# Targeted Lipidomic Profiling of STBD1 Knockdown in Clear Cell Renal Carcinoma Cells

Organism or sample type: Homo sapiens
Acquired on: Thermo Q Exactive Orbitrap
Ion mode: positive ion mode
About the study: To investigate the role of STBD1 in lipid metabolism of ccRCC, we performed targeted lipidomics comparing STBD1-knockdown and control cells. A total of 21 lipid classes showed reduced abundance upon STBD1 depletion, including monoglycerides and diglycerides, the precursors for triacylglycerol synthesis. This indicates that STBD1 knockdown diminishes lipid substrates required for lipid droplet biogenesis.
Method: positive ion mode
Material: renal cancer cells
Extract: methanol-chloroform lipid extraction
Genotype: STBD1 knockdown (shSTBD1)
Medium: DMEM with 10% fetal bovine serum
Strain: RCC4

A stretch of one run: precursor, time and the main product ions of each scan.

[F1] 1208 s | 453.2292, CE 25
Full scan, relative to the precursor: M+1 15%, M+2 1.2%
102.1283 100

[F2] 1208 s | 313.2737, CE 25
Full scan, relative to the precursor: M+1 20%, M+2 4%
81.0706 21
95.0861 23
97.1016 36
109.1016 43
119.0866 26
155.9928 19
255.0584 24
271.2271 72
313.2729 100

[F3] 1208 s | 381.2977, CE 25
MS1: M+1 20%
146.0980 13
177.0700 12
254.7758 12
348.6603 13
381.2984 100

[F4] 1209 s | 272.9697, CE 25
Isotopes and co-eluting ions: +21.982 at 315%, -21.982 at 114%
109.1023 52
241.9749 56
252.8986 58
272.9688 100

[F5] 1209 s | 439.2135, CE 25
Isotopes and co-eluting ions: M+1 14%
88.1127 46
102.1283 100
431.2602 3

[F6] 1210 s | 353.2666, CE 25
80.9486 47
102.1283 59
103.1317 100
270.1187 27
270.7669 27
281.7179 29
305.1906 31
353.2658 75

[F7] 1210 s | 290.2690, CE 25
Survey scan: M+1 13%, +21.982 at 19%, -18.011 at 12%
169.1186 4
177.9087 5
242.2480 18
290.2668 100

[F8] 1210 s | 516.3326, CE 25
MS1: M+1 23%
102.1283 100
105.0235 17
108.1169 17
113.1266 21
296.1365 17
355.7712 18
422.9762 15

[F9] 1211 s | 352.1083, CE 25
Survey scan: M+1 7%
102.1282 100

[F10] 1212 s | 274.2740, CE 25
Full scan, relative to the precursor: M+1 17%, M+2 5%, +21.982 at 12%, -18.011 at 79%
80.9484 2
274.2741 100

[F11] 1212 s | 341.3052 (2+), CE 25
77.2461 32
77.5938 31
83.0862 32
95.0860 100
97.1020 43
97.4787 69
97.4852 76
103.1642 32
128.3717 43
134.9813 36
141.0899 43
151.1785 37
299.2585 58
341.3055 51

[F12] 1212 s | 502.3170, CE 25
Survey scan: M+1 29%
88.1128 100
107.0440 12
119.0576 12
161.0001 11
231.1745 11
268.8471 11
296.8325 13

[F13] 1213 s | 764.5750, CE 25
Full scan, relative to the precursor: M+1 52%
102.1282 100

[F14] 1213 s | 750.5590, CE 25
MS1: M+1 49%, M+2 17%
88.1127 100
101.0664 3
136.8613 3
263.7122 3
528.9270 2
574.2957 2

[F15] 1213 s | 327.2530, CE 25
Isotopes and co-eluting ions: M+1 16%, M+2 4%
81.0705 38
83.1006 17
89.0603 71
95.0861 39
109.1016 50
111.1169 25
113.0958 21
116.8438 16
123.1172 29
127.1124 100
131.9050 18
133.0864 23
133.1013 21
327.2516 98

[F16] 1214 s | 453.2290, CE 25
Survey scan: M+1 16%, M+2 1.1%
102.1283 100

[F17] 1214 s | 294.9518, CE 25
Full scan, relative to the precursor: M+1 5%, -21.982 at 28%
109.0653 5
136.1377 5
277.2160 12
294.9515 100

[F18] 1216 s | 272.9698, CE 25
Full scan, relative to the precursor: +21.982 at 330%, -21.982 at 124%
77.7636 37
97.4851 34
106.1387 28
111.6615 29
121.1267 28
249.6433 34
272.9703 100

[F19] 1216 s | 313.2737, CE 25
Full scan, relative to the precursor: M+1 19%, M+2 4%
81.0706 47
83.0860 27
85.1017 42
94.1257 24
95.0860 31
97.1018 29
109.1016 33
134.1678 27
171.1150 25
207.7858 32
216.9102 33
271.2271 44
313.2733 100

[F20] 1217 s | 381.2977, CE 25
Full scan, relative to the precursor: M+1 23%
75.7720 14
83.1725 14
97.4790 23
97.4846 27
133.2185 18
381.2968 100

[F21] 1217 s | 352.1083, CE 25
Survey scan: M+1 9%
102.1283 100

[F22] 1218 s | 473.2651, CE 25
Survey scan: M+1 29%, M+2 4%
97.4845 100
117.6422 71
118.8679 79
234.7072 86
448.8398 95

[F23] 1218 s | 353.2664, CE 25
80.9486 12
90.9775 8
102.1282 41
103.1315 100
158.1571 5
162.9947 5
251.2942 6
353.2666 23

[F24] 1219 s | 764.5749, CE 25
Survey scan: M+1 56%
102.1283 100

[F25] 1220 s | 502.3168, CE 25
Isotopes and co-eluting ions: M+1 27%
88.1127 100
90.3787 8
96.2235 9
97.4824 22
97.5876 8
115.7587 9
291.2294 9
460.3022 11

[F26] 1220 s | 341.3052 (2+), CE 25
95.0864 84
97.4806 80
97.4860 65
128.2068 64
141.6485 66
163.4747 74
180.4298 68
189.5037 79
232.0835 65
341.3049 100
382.4955 78
524.4106 70

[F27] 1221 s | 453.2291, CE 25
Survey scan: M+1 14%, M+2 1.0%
102.1283 100

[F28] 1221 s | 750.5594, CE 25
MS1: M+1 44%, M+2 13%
88.1128 100
169.9433 3
179.0375 3
326.0453 3
333.7960 3
342.4226 3
353.9745 3

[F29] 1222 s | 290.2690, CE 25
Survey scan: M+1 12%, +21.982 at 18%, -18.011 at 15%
122.0816 4
207.2524 3
242.2477 15
290.2677 100

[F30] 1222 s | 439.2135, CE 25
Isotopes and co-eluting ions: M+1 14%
88.1127 38
102.1282 100

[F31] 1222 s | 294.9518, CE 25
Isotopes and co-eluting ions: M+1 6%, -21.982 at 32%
90.9772 5
277.2156 5
294.9520 100

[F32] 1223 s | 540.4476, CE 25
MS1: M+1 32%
89.0605 68
125.0673 14
133.0860 100
192.8385 16
327.2009 43
372.4495 16

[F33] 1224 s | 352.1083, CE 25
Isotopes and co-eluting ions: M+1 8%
102.1283 100

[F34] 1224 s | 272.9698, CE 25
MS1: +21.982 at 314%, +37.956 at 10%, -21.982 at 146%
111.9630 42
178.0753 47
272.9705 100

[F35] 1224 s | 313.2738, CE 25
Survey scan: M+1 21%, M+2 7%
97.4802 83
112.2264 36
117.7525 35
151.5438 38
271.2276 52
313.2726 100

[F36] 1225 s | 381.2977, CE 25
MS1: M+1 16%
78.9024 27
84.9926 29
90.1097 28
97.9398 27
381.2983 100

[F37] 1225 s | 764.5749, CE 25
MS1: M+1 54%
97.4831 3
102.1283 100

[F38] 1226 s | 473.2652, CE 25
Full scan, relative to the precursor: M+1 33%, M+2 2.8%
97.8550 100
133.1694 84
263.8144 95
320.9484 93

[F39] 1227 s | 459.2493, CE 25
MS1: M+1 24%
83.4717 100
98.2545 71
109.0177 72
178.3241 71
247.0339 69
248.9041 67

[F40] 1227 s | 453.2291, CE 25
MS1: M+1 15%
102.1283 100

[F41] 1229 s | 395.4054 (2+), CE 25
123.0920 3
337.8498 11
338.3513 2
351.8659 5
358.3636 2
360.3784 2
386.8922 96
387.3938 26
395.4056 100
522.5986 4
715.7214 3
732.7460 5
733.7446 2

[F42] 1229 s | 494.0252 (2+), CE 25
97.4848 7
139.0865 4
141.1024 14
166.1338 4
184.1447 12
282.2841 4
282.3156 100
283.3186 7
310.3473 8
327.3733 33
331.8501 9
337.8498 6
353.3714 19
353.8729 6
456.9809 9
472.5045 94
473.0074 36
485.5125 11
494.0265 18
522.5951 5
548.6110 4
565.6362 15
660.6765 24
661.6833 4
662.6880 9
687.7226 8
705.7350 58
706.7404 12

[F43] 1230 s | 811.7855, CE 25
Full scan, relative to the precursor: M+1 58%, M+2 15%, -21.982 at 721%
202.9418 1
206.0715 1
811.7858 100

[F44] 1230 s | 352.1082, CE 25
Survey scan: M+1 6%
102.1282 100

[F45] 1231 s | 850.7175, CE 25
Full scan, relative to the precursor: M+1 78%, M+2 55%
149.0140 4
178.0525 6
202.0402 11
206.0723 3
218.0717 2
220.0870 55
259.0979 100
260.1057 6
273.0769 6
275.0929 11
314.1031 3
316.0815 2
316.1194 71
548.6111 2
597.4268 6
810.7006 6
850.7103 28

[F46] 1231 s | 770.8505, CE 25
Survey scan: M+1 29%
90.9776 6
108.1484 2
127.1237 2
158.9640 14
226.9285 3
226.9515 100
294.9404 6
362.9255 22
430.9159 9
467.4689 4

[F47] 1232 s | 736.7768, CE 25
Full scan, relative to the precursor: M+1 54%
75.0924 9
84.0816 3
127.1235 4
154.1340 14
155.1180 12
172.1446 60
197.1761 9
215.1868 19
522.5945 3
534.5974 2
548.6138 19
565.6398 100
565.7311 2
662.6926 5
718.7676 27
719.7483 5
736.7765 92

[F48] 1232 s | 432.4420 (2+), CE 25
75.0924 4
84.0815 4
89.0716 5
90.9772 4
97.4813 13
127.1230 2
145.1335 4
158.9635 3
275.7899 3
337.8495 8
351.8645 4
367.3676 3
395.3996 4
395.8969 3
397.3332 3
404.4109 4
404.9080 3
423.9292 30
424.4311 8
432.4422 100
522.5995 3
535.1284 3
565.6371 4
664.3116 3
733.7232 7

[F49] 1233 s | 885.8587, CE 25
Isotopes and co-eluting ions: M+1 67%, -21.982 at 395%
98.9139 2
157.0931 2
226.9512 3
885.8591 100

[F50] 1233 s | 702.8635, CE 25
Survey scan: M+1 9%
90.9772 7
158.9642 16
226.9516 100
294.9398 4
362.9264 17
430.9137 5

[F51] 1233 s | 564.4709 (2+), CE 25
97.4808 57
160.0426 100
441.3139 25
500.8918 29
580.3904 45
